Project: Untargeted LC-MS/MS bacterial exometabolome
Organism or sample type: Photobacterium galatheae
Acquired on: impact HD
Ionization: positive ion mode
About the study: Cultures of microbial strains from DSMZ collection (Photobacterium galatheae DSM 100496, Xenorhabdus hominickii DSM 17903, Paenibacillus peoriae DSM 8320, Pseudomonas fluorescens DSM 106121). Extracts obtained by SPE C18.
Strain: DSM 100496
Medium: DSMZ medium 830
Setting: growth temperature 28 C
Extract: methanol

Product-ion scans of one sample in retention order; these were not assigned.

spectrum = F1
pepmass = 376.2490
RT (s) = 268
#M/Z,Abundance
376.2486,1000
292.1866,260
302.1707,244
209.1009,218
293.1664,206
218.1051,116
275.1534,105
303.1731,70
208.1186,65
358.2341,43
$$$$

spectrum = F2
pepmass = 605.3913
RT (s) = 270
#M/Z,Abundance
262.1598,1000
290.1571,969
120.0401,838
403.2501,231
291.1610,220
203.1113,191
185.0991,181
263.1631,166
86.0486,154
157.0998,138
$$$$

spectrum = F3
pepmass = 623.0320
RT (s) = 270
#M/Z,Abundance
623.0322,1000
540.0019,800
514.2847,377
558.0129,352
477.9823,332
290.1563,295
262.1595,231
393.9600,168
455.9811,161
475.9865,146
$$$$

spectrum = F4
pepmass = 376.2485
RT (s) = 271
#M/Z,Abundance
376.2486,1000
292.1849,292
302.1682,269
293.1733,135
209.1002,129
275.1571,109
358.2362,54
303.1717,50
125.0300,49
218.1047,44
$$$$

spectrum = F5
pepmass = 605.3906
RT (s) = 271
#M/Z,Abundance
262.1597,1000
120.0401,972
290.1577,845
185.0983,207
291.1610,187
403.2472,175
86.0486,160
263.1636,158
203.1123,136
121.0428,126
$$$$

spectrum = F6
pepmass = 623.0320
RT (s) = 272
#M/Z,Abundance
623.0319,1000
540.0024,809
477.9828,266
558.0131,250
475.9854,169
393.9601,159
455.9795,125
415.9616,104
413.9683,100
541.0039,96
$$$$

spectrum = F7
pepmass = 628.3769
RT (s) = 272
#M/Z,Abundance
514.2830,1000
628.3761,541
443.2435,259
515.2904,258
516.3013,83
468.2809,74
625.3665,74
437.1881,72
527.2800,70
444.2499,66
$$$$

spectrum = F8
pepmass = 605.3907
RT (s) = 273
#M/Z,Abundance
262.1598,1000
290.1577,761
120.0402,734
403.2502,233
203.1129,203
291.1620,180
263.1626,171
86.0490,161
157.1007,138
185.1005,134
$$$$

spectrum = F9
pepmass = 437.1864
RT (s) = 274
#M/Z,Abundance
437.1846,1000
179.0729,36
369.1470,36
$$$$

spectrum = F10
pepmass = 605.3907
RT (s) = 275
#M/Z,Abundance
262.1606,1000
120.0401,711
290.1564,556
86.0481,203
185.0996,193
263.1652,188
288.1408,181
403.2477,162
203.1105,144
291.1626,144
$$$$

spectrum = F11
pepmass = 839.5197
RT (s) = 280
#M/Z,Abundance
839.5157,1000
581.3312,718
582.3392,213
311.2429,212
452.2685,155
837.4832,75
583.3356,71
429.2017,66
390.1891,55
727.4232,47
$$$$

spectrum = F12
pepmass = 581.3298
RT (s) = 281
#M/Z,Abundance
581.3300,1000
468.2408,289
469.2435,76
397.2001,67
422.2330,21
351.1910,21
398.2026,15
470.2472,13
284.1087,12
467.2567,9
$$$$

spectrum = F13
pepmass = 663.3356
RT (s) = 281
#M/Z,Abundance
364.1483,1000
440.2450,733
603.3125,586
581.3290,430
368.1825,300
533.2308,264
604.3157,221
365.1524,183
441.2477,175
582.3367,145
$$$$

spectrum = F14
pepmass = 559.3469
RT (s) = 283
#M/Z,Abundance
262.1232,1000
234.1254,632
120.0401,497
375.2162,446
216.1125,346
418.2601,235
259.1606,231
244.1113,185
446.2599,183
86.0487,182
$$$$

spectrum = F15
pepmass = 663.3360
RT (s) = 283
#M/Z,Abundance
364.1486,1000
603.3136,830
440.2454,684
581.3293,386
365.1532,322
441.2477,252
368.1831,228
533.2346,222
604.3152,208
521.4580,164
$$$$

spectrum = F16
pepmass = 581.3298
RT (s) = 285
#M/Z,Abundance
581.3295,1000
468.2407,330
469.2438,91
397.2001,82
351.1924,24
398.2040,22
422.2326,22
470.2455,15
511.2480,10
352.1949,9
$$$$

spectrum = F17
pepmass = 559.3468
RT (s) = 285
#M/Z,Abundance
262.1234,1000
234.1254,715
375.2157,505
120.0402,446
216.1136,445
244.1118,234
418.2624,205
259.1593,195
263.1263,179
157.1013,169
$$$$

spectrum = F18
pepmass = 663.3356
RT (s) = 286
#M/Z,Abundance
364.1491,1000
440.2442,608
603.3127,587
581.3287,442
368.1834,321
441.2474,262
604.3133,227
365.1537,199
533.2320,155
582.3340,127
$$$$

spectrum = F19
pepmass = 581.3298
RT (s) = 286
#M/Z,Abundance
581.3299,1000
468.2400,351
397.1987,109
469.2408,96
351.1909,31
422.2319,30
398.2048,19
467.2568,19
284.1138,15
437.2612,12
$$$$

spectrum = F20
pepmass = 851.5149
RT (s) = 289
#M/Z,Abundance
851.5192,1000
847.5322,94
848.5182,77
625.3564,75
738.4351,65
740.4509,58
739.4330,43
381.2646,40
$$$$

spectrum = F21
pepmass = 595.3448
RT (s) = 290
#M/Z,Abundance
595.3469,1000
482.2567,235
483.2603,72
411.2169,49
593.3347,26
365.2091,22
412.2189,19
436.2467,18
338.1941,16
298.1273,8
$$$$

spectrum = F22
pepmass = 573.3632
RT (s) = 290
#M/Z,Abundance
276.1405,1000
389.2349,604
248.1428,546
120.0401,487
230.1308,397
432.2795,270
258.1294,253
460.2734,248
86.0488,224
277.1441,212
$$$$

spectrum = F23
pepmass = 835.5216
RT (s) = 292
#M/Z,Abundance
835.5211,1000
833.5069,468
595.3463,363
617.3309,125
596.3506,79
140.0328,67
720.4070,66
563.0837,56
270.2204,54
$$$$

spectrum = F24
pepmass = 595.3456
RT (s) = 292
#M/Z,Abundance
595.3459,1000
482.2575,309
483.2593,85
411.2184,58
365.2071,21
436.2497,20
484.2634,17
412.2179,12
298.1233,11
379.2249,9
$$$$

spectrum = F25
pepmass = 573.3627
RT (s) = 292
#M/Z,Abundance
120.0401,1000
290.1575,712
276.1401,703
262.1590,562
248.1420,447
389.2342,434
432.2777,380
230.1301,368
460.2743,308
86.0483,295
$$$$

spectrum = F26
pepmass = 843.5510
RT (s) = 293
#M/Z,Abundance
310.2212,1000
282.2243,689
534.3118,590
393.2641,465
272.1038,447
480.3021,444
581.3544,413
411.2764,408
563.3410,373
245.1641,309
$$$$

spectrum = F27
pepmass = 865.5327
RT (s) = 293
#M/Z,Abundance
865.5334,1000
752.4459,47
825.4781,40
863.4883,36
595.3468,30
795.4591,15
821.5157,13
753.4460,12
596.3485,12
635.3015,12
$$$$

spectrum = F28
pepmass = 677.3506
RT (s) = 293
#M/Z,Abundance
364.1490,1000
617.3297,718
595.3463,540
454.2631,522
618.3328,246
455.2654,191
354.1665,180
368.1823,173
365.1548,162
596.3491,160
$$$$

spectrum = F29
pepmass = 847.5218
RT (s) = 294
#M/Z,Abundance
847.5222,1000
734.4326,59
282.2235,28
310.2214,27
735.4404,25
311.2235,18
272.1057,13
283.2243,11
394.2664,10
829.5102,10
$$$$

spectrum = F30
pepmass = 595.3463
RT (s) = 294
#M/Z,Abundance
595.3464,1000
482.2578,251
483.2647,62
436.2493,28
411.2142,26
484.2655,15
412.2255,14
365.2101,11
481.2672,9
379.2235,9
$$$$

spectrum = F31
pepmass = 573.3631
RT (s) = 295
#M/Z,Abundance
276.1406,1000
120.0404,735
248.1435,447
389.2357,422
230.1290,399
262.1608,321
290.1566,268
432.2779,250
86.0491,236
460.2791,229
$$$$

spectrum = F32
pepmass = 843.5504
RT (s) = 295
#M/Z,Abundance
310.2227,1000
282.2248,886
393.2646,771
86.0480,460
563.3397,454
534.3117,439
734.4343,411
480.2990,363
411.2720,355
187.1135,353
$$$$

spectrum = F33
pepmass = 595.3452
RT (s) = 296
#M/Z,Abundance
595.3452,1000
482.2567,310
483.2605,70
411.2165,46
481.2708,23
365.2042,23
484.2615,16
412.2168,13
298.1225,12
464.2502,11
$$$$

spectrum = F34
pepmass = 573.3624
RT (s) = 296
#M/Z,Abundance
120.0402,1000
276.1400,652
248.1417,446
389.2314,394
230.1301,392
262.1590,322
290.1570,273
86.0487,271
258.1264,238
157.1000,195
$$$$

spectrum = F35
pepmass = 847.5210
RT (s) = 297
#M/Z,Abundance
847.5229,1000
310.2221,64
734.4369,62
534.3143,52
215.1138,51
245.1632,45
695.4470,45
282.2187,44
411.2774,42
272.1078,37
$$$$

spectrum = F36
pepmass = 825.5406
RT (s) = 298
#M/Z,Abundance
393.2658,1000
282.2238,924
395.2820,556
310.2232,526
284.2411,428
245.1638,368
563.3412,345
187.1148,322
346.2201,281
254.0894,278
$$$$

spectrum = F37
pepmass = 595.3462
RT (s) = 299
#M/Z,Abundance
595.3459,1000
482.2574,430
483.2725,89
281.1181,58
130.0113,55
104.9481,52
449.1938,52
$$$$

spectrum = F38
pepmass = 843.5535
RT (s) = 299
#M/Z,Abundance
312.2364,1000
534.3077,939
284.2412,779
583.3680,707
413.2899,615
482.3171,574
272.1032,553
433.2569,478
215.1129,459
284.1414,451
$$$$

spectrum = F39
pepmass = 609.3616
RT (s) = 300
#M/Z,Abundance
609.3618,1000
496.2731,193
497.2759,55
425.2331,36
450.2637,15
426.2366,11
379.2229,11
498.2807,10
478.2617,7
511.2485,5
$$$$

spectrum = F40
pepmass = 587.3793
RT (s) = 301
#M/Z,Abundance
290.1571,1000
403.2496,578
262.1595,512
120.0401,410
244.1474,385
272.1452,258
474.2906,248
446.2939,238
291.1604,206
259.1598,186
$$$$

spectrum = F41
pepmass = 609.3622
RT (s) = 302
#M/Z,Abundance
609.3624,1000
496.2735,230
497.2766,71
425.2332,54
450.2659,17
379.2246,17
426.2357,14
498.2790,11
495.2882,7
511.2483,6
$$$$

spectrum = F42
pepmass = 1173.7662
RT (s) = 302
#M/Z,Abundance
587.3796,1000
474.2906,823
403.2494,437
588.3828,354
475.2939,231
559.3829,228
290.1569,161
316.2075,125
404.2521,100
560.3860,85
$$$$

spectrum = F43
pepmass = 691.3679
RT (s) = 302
#M/Z,Abundance
364.1481,1000
631.3447,717
468.2769,629
609.3627,427
632.3481,295
368.1831,294
533.2318,250
365.1513,196
469.2815,182
610.3658,131
$$$$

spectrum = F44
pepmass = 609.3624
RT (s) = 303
#M/Z,Abundance
609.3625,1000
496.2737,291
497.2769,87
425.2328,77
379.2255,24
450.2657,23
426.2373,16
498.2790,13
495.2899,8
312.1422,8
$$$$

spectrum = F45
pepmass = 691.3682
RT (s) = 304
#M/Z,Abundance
364.1489,1000
631.3451,704
468.2775,621
609.3621,454
368.1824,320
632.3478,281
533.2314,278
365.1516,227
469.2807,188
610.3668,156
$$$$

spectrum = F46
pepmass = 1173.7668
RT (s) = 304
#M/Z,Abundance
587.3796,1000
474.2908,767
403.2497,440
588.3846,407
609.3630,395
559.3813,260
475.2930,238
290.1567,204
385.2368,156
446.2930,140
$$$$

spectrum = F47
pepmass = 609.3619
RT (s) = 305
#M/Z,Abundance
609.3624,1000
496.2731,260
497.2769,83
425.2325,62
379.2239,18
450.2652,17
426.2340,17
498.2815,12
312.1411,7
495.2893,7
$$$$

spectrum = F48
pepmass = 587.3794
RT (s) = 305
#M/Z,Abundance
290.1570,1000
403.2498,586
262.1599,579
120.0402,464
244.1475,428
272.1453,280
446.2946,253
259.1595,235
474.2908,223
291.1612,197
$$$$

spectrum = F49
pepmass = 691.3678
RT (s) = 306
#M/Z,Abundance
364.1485,1000
631.3461,744
468.2775,688
609.3611,428
632.3498,298
368.1821,282
533.2329,226
469.2801,192
365.1536,171
610.3642,128
$$$$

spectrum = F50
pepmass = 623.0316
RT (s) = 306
#M/Z,Abundance
623.0328,1000
540.0033,757
477.9829,305
558.0133,231
475.9878,158
393.9605,147
455.9785,130
541.0059,101
415.9639,82
413.9679,75
$$$$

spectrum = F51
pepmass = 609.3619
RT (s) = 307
#M/Z,Abundance
609.3620,1000
496.2733,298
497.2771,91
425.2328,77
450.2662,23
379.2251,22
426.2354,20
498.2773,15
478.2608,10
495.2898,9
$$$$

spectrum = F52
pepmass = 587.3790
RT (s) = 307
#M/Z,Abundance
290.1570,1000
262.1593,599
120.0401,492
403.2500,490
244.1473,413
272.1453,256
259.1590,231
446.2932,223
291.1605,199
86.0486,178
$$$$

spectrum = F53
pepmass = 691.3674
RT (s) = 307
#M/Z,Abundance
364.1488,1000
631.3442,653
468.2773,586
609.3626,458
368.1823,315
533.2308,267
632.3459,260
469.2802,203
365.1510,171
610.3655,107
$$$$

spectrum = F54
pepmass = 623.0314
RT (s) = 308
#M/Z,Abundance
623.0317,1000
540.0024,812
558.0137,301
477.9820,278
393.9598,169
475.9860,149
455.9798,141
415.9622,132
413.9656,105
541.0060,87
$$$$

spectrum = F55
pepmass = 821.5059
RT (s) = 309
#M/Z,Abundance
821.5054,1000
708.4225,37
609.3591,21
709.4280,19
283.2337,19
575.3699,16
561.3620,14
107.9281,13
86.0474,13
455.2565,13
$$$$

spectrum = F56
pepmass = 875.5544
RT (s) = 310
#M/Z,Abundance
875.5538,1000
762.4631,56
763.4708,27
310.2574,22
338.2534,19
272.1025,14
339.2612,14
534.3116,14
421.2989,13
535.3169,13
$$$$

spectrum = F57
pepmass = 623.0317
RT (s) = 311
#M/Z,Abundance
623.0315,1000
540.0007,310
558.0134,101
477.9832,93
510.2914,55
541.0046,47
475.9867,39
$$$$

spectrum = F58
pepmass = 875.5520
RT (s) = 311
#M/Z,Abundance
875.5526,1000
762.4611,80
310.2580,29
610.3859,22
422.3010,20
623.3812,20
763.4731,19
339.2571,18
705.4945,17
313.2669,16
$$$$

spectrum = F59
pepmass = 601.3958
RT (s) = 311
#M/Z,Abundance
304.1734,1000
276.1775,724
120.0395,478
417.2674,464
258.1648,371
286.1618,325
305.1764,324
460.3109,315
259.1624,271
185.0993,253
$$$$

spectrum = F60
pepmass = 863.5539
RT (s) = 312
#M/Z,Abundance
863.5524,1000
861.5316,78
623.3724,49
750.4676,36
751.4753,32
427.3112,31
326.2630,24
597.3882,22
176.0344,19
589.2198,19
$$$$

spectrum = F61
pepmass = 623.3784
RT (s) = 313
#M/Z,Abundance
623.3781,1000
540.0029,265
510.2892,224
477.9848,95
558.0143,90
511.2933,75
475.9891,51
393.9588,49
439.2503,48
455.9821,44
$$$$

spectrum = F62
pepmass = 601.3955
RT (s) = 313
#M/Z,Abundance
304.1745,1000
276.1774,657
120.0403,583
417.2656,504
258.1642,391
305.1757,310
259.1621,288
460.3115,260
286.1624,216
488.3061,212
$$$$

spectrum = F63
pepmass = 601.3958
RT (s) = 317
#M/Z,Abundance
304.1748,1000
417.2640,511
286.1613,466
120.0403,429
276.1762,397
259.1629,338
488.3061,233
228.9592,196
258.1677,193
418.2712,164
$$$$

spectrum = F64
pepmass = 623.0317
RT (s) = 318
#M/Z,Abundance
623.0328,1000
540.0029,769
558.0138,308
477.9821,301
455.9806,170
393.9614,156
475.9890,149
415.9626,133
413.9695,115
541.0051,88
$$$$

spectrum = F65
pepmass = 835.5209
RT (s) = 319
#M/Z,Abundance
835.5220,1000
833.5012,50
722.4299,15
279.1474,7
817.5037,7
610.3612,6
162.0181,6
262.0259,6
228.9584,6
$$$$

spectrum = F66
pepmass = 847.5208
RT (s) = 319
#M/Z,Abundance
847.5229,1000
734.4263,15
254.0974,12
618.2454,12
$$$$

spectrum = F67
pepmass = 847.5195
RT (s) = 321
#M/Z,Abundance
847.5216,1000
734.4322,19
693.3811,7
$$$$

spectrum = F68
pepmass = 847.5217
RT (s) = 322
#M/Z,Abundance
847.5219,1000
734.4388,18
693.3795,8
735.4342,6
829.5107,6
455.2429,5
$$$$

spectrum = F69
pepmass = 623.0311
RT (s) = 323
#M/Z,Abundance
623.0327,1000
540.0029,817
477.9817,341
558.0141,293
475.9883,162
393.9610,115
455.9800,114
413.9670,112
541.0061,100
415.9625,92
$$$$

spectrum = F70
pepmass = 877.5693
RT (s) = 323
#M/Z,Abundance
877.5693,1000
637.3916,64
764.4741,62
847.5273,57
795.4681,37
128.9154,35
175.0038,34
861.4474,33
765.4761,32
725.3165,32
$$$$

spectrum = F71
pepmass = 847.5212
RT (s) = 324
#M/Z,Abundance
847.5211,1000
734.4401,20
735.4389,12
455.2428,7
693.3739,6
829.5047,6
803.4933,5
721.3721,5
$$$$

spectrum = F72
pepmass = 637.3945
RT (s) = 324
#M/Z,Abundance
637.3931,1000
524.3092,136
525.3103,54
228.9605,43
453.2646,27
478.2931,24
407.2650,22
523.3185,17
495.4336,15
526.3181,15
$$$$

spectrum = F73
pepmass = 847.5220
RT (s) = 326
#M/Z,Abundance
847.5215,1000
734.4280,16
228.9617,10
693.3755,8
817.5052,6
519.2687,6
$$$$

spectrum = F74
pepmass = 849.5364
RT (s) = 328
#M/Z,Abundance
849.5364,1000
847.5219,627
736.4479,27
734.4356,16
$$$$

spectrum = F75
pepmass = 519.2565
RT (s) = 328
#M/Z,Abundance
519.2575,1000
517.3666,123
186.9693,19
104.9484,18
363.1588,14
239.0993,13
353.1524,10
343.2048,8
132.9477,8
427.2313,8
$$$$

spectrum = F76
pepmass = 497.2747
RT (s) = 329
#M/Z,Abundance
497.2750,1000
441.2079,180
442.2110,176
104.9490,95
128.9129,44
254.9569,43
148.9166,41
123.0052,40
385.1648,40
$$$$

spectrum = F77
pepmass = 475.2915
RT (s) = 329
#M/Z,Abundance
307.0921,1000
251.0258,849
363.1590,825
473.3355,385
364.1642,126
308.0977,121
419.2242,75
252.0294,73
228.9572,54
309.0984,41
$$$$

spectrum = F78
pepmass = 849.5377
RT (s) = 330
#M/Z,Abundance
849.5374,1000
847.5204,40
736.4485,20
693.3837,8
737.4556,7
831.5238,5
$$$$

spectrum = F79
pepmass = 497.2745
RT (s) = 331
#M/Z,Abundance
497.2745,1000
441.2097,327
442.2136,96
104.9477,48
495.2671,38
181.0531,36
337.0881,33
365.1637,31
186.9624,29
309.1046,28
$$$$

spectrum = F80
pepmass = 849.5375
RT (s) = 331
#M/Z,Abundance
849.5374,1000
847.5206,45
736.4492,21
519.2552,21
737.4514,11
693.3878,10
455.2434,10
$$$$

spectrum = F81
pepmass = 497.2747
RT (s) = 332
#M/Z,Abundance
497.2746,1000
441.2110,219
442.2111,72
104.9485,26
364.1632,17
186.9661,17
235.0256,17
443.2083,14
309.1117,13
386.1452,11
$$$$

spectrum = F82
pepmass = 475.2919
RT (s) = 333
#M/Z,Abundance
307.0932,1000
363.1599,850
251.0248,804
308.0956,224
364.1633,223
252.0293,87
419.2255,64
473.3391,48
269.0377,28
309.0983,27
$$$$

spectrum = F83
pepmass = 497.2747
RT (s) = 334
#M/Z,Abundance
497.2745,1000
441.2086,257
442.2133,95
385.1438,24
104.9479,17
365.1598,16
364.1654,12
186.9654,12
235.0278,12
308.0959,11
$$$$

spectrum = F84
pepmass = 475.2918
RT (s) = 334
#M/Z,Abundance
307.0934,1000
363.1598,867
251.0249,825
364.1635,209
308.0962,167
252.0282,144
419.2269,43
473.3385,41
365.1681,29
269.0392,25
$$$$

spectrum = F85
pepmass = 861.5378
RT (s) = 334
#M/Z,Abundance
861.5380,1000
519.2619,76
520.2556,35
748.4402,12
517.3055,10
817.5034,9
186.0209,9
569.9414,9
375.0782,9
$$$$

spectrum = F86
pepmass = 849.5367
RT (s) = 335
#M/Z,Abundance
849.5377,1000
519.2560,53
847.5204,20
736.4508,18
520.2609,15
683.2707,11
693.3886,8
228.9594,8
684.2661,7
831.5406,7
$$$$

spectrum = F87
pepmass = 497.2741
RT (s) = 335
#M/Z,Abundance
497.2747,1000
441.2098,314
442.2133,83
104.9488,48
186.9653,43
385.1431,22
128.9145,17
364.1635,16
200.9421,14
239.1108,14
$$$$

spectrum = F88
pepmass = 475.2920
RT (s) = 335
#M/Z,Abundance
307.0928,1000
251.0251,903
363.1601,821
364.1618,165
308.0961,153
252.0272,110
419.2268,94
473.3361,80
309.0960,30
325.1078,28
$$$$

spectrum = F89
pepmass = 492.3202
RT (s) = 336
#M/Z,Abundance
363.1608,1000
307.0916,675
364.1626,321
251.0238,306
419.2243,296
186.9666,135
308.0957,116
441.2135,63
420.2312,61
252.0271,53
$$$$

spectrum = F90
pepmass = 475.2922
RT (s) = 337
#M/Z,Abundance
307.0936,1000
363.1602,891
251.0254,842
308.0962,267
364.1653,259
252.0292,118
419.2289,60
128.9136,53
473.3339,45
420.2268,38
$$$$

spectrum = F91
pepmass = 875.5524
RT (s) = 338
#M/Z,Abundance
875.5534,1000
857.5411,8
499.2923,7
519.2531,7
763.4651,7
762.4568,6
549.4945,5
$$$$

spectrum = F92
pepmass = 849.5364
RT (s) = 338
#M/Z,Abundance
849.5383,1000
498.2879,732
516.2986,410
310.2593,391
338.2556,321
421.2963,308
499.2904,279
835.5587,273
480.2785,267
817.5510,241
$$$$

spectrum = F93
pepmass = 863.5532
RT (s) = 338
#M/Z,Abundance
863.5527,1000
861.5394,287
750.4755,18
519.2579,17
751.4764,14
693.3766,12
228.9579,9
328.9149,7
704.4587,7
$$$$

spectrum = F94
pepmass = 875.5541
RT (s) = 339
#M/Z,Abundance
875.5538,1000
762.4667,16
455.2426,6
693.3788,6
763.4708,5
$$$$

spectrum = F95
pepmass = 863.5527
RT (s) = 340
#M/Z,Abundance
863.5536,1000
861.5391,82
750.4588,19
133.0458,10
253.1354,8
846.5360,6
845.5333,6
392.9791,5
268.9800,5
128.9133,5
$$$$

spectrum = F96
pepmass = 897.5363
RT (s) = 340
#M/Z,Abundance
823.4958,1000
824.4988,402
853.5066,368
641.3301,153
854.5077,120
825.4959,105
671.3505,70
855.5387,70
519.2590,66
519.2283,52
$$$$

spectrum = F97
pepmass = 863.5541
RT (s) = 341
#M/Z,Abundance
863.5525,1000
861.5388,40
693.3770,11
750.4738,9
819.5104,8
519.2576,7
845.5543,7
751.4733,6
$$$$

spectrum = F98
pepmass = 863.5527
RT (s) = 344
#M/Z,Abundance
863.5518,1000
861.5355,47
519.2570,26
176.0482,23
268.9764,21
438.9263,19
440.2525,17
440.9397,17
189.0161,17
$$$$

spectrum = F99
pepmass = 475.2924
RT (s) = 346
#M/Z,Abundance
307.0927,1000
251.0243,916
363.1595,758
308.0959,202
364.1607,198
252.0275,137
419.2245,113
186.9628,82
184.8580,80
104.9470,65
$$$$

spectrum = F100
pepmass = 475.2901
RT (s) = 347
#M/Z,Abundance
307.0924,1000
251.0243,758
363.1606,749
364.1659,163
308.0964,150
104.9484,83
228.9583,78
252.0318,69
128.9131,63
299.0360,60
$$$$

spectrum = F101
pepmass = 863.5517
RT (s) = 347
#M/Z,Abundance
863.5570,1000
228.9589,48
519.2589,39
296.9427,38
476.2964,36
498.3013,34
$$$$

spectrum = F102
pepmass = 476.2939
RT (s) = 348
#M/Z,Abundance
476.2919,1000
474.2776,256
307.0934,252
363.1602,203
251.0255,189
420.2284,57
308.0960,38
364.1624,32
418.2096,27
104.9486,24
$$$$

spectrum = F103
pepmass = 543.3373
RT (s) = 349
#M/Z,Abundance
407.2319,1000
543.3401,442
408.2346,233
228.9620,86
232.1071,81
104.9481,50
337.0886,40
409.2385,38
476.2927,38
396.2458,31
$$$$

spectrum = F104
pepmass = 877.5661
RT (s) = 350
#M/Z,Abundance
877.5703,1000
875.5536,76
476.2913,9
561.3495,8
859.5463,6
693.3772,6
732.4523,5
$$$$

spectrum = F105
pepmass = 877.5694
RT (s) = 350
#M/Z,Abundance
877.5687,1000
875.5508,21
764.4856,7
693.3818,6
$$$$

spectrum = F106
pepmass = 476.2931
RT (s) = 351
#M/Z,Abundance
476.2922,1000
474.2745,552
251.0255,223
307.0917,219
363.1618,203
420.2309,75
418.2141,58
308.1000,55
186.9662,49
162.0183,48
$$$$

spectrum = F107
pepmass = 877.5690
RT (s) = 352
#M/Z,Abundance
877.5693,1000
764.4795,18
875.5491,13
693.3749,10
455.2378,6
694.3832,5
$$$$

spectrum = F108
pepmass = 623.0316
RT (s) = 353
#M/Z,Abundance
623.0311,1000
540.0013,807
477.9838,320
558.0134,267
455.9810,215
475.9864,193
393.9593,144
541.0046,124
413.9685,117
415.9618,108
$$$$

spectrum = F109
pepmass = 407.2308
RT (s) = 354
#M/Z,Abundance
407.2303,1000
104.9480,122
351.1653,51
186.9656,40
162.0158,30
176.0347,30
184.8584,23
80.8976,23
404.2795,16
405.1756,16
$$$$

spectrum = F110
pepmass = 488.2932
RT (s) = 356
#M/Z,Abundance
488.2940,1000
432.2292,94
407.2297,44
186.9644,38
433.2322,32
104.9470,29
184.8584,26
408.2379,18
128.9144,18
264.1010,17
$$$$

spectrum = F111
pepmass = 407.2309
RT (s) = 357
#M/Z,Abundance
407.2311,1000
104.9496,219
176.0349,85
175.0031,79
172.9464,72
323.1475,71
128.9151,65
186.9668,65
160.9847,64
162.0159,63
$$$$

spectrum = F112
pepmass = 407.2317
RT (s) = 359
#M/Z,Abundance
407.2317,1000
104.9491,189
184.8593,108
186.9679,108
80.9000,93
162.0172,88
160.9857,75
175.0002,67
139.0400,59
351.1585,55
$$$$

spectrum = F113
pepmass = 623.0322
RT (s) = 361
#M/Z,Abundance
623.0305,1000
540.0016,718
558.0144,349
477.9828,339
393.9585,156
475.9877,140
455.9824,129
415.9615,125
331.9397,121
413.9688,117
$$$$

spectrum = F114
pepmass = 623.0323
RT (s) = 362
#M/Z,Abundance
623.0321,1000
540.0014,941
477.9840,375
558.0136,293
415.9627,158
475.9874,154
455.9803,145
393.9625,133
541.0048,111
331.9392,105
$$$$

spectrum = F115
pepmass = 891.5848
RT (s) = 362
#M/Z,Abundance
891.5842,1000
228.9603,45
889.6033,35
779.5212,15
268.9804,15
326.8238,15
401.0651,15
676.9374,14
778.5120,14
162.0177,13
$$$$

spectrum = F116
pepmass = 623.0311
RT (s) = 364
#M/Z,Abundance
623.0307,1000
540.0026,810
477.9832,382
558.0162,313
475.9883,196
393.9629,177
455.9811,123
413.9653,107
415.9631,89
351.9436,87
$$$$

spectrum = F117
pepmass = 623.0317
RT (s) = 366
#M/Z,Abundance
623.0331,1000
540.0023,851
477.9828,379
558.0129,276
393.9588,167
455.9804,165
475.9875,155
413.9713,102
415.9627,99
541.0055,85
$$$$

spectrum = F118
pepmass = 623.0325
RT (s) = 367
#M/Z,Abundance
623.0323,1000
540.0032,924
477.9841,316
558.0151,255
393.9574,189
475.9855,131
415.9635,115
455.9771,114
413.9708,108
541.0101,86
$$$$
